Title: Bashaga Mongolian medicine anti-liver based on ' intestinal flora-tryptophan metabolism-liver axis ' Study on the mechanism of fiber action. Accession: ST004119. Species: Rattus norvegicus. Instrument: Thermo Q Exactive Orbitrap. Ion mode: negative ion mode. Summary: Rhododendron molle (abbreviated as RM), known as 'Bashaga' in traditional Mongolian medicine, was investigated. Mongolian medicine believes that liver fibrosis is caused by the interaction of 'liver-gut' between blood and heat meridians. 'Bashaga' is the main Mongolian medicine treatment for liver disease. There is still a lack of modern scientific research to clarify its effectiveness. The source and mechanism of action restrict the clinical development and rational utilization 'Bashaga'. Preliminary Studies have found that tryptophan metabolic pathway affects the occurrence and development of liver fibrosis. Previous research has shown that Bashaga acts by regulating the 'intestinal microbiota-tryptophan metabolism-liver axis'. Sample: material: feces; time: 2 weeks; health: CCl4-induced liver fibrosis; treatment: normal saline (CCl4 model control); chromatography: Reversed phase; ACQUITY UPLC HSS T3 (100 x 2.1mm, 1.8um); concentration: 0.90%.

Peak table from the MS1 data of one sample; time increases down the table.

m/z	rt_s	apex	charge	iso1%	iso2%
236.9789	750	4.5e4	-	-	-
151.9976	750	3.8e4	-	-	-
165.9340	752	3.1e5	-	-	-
328.8300	752	7.3e4	-	-	-
402.8953	752	5.2e4	-	-	-
326.8343	755	1.8e5	-	-	-
249.9194	755	1.4e5	-	-	-
177.9076	755	8.4e4	-	-	-
195.9968	755	8.2e4	-	-	-
173.9646	755	7.9e4	-	-	-
378.1567	755	6.4e4	-	-	-
582.9457	755	5.9e4	-	-	-
655.7884	755	5.7e4	-	-	-
334.9743	755	2.9e4	-	-	-
159.9181	757	2.1e5	-	-	-
409.2052	757	1.1e5	-	-	-
163.9109	761	1.3e5	-	-	-
187.9087	761	5.8e4	-	-	-
173.9253	763	7.3e4	-	-	-
169.9176	763	5.4e4	-	-	-
261.8388	765	1.8e5	-	-	-
909.7200	765	9.8e4	-	-	-
656.7911	765	4.6e4	-	-	-
654.7886	767	3.5e5	-	-	-
739.7661	767	1.9e5	-	-	-
215.8454	767	7.5e4	-	-	-
822.7001	767	6.5e4	-	-	-
598.9165	767	5.9e4	-	-	-
805.2135	767	5.5e4	-	-	-
569.8110	769	4.3e5	1	20	-
652.7460	769	1.4e5	-	-	-
737.7228	769	1.1e5	-	-	-
400.8564	769	1.0e5	-	-	-
115.9519	769	8.0e4	-	-	-
711.7704	769	4.9e4	-	-	-
115.9151	772	2.4e5	-	-	-
200.8853	772	1.3e5	-	-	-
635.2588	772	9.4e4	-	-	-
578.7458	772	5.8e4	-	-	-
146.9207	774	3.4e5	-	-	-
232.8250	774	1.8e5	-	-	-
339.1997	774	1.5e5	-	-	-
253.7937	774	1.2e5	-	-	-
286.8837	774	9.9e4	-	-	-
299.7762	774	8.4e4	-	-	-
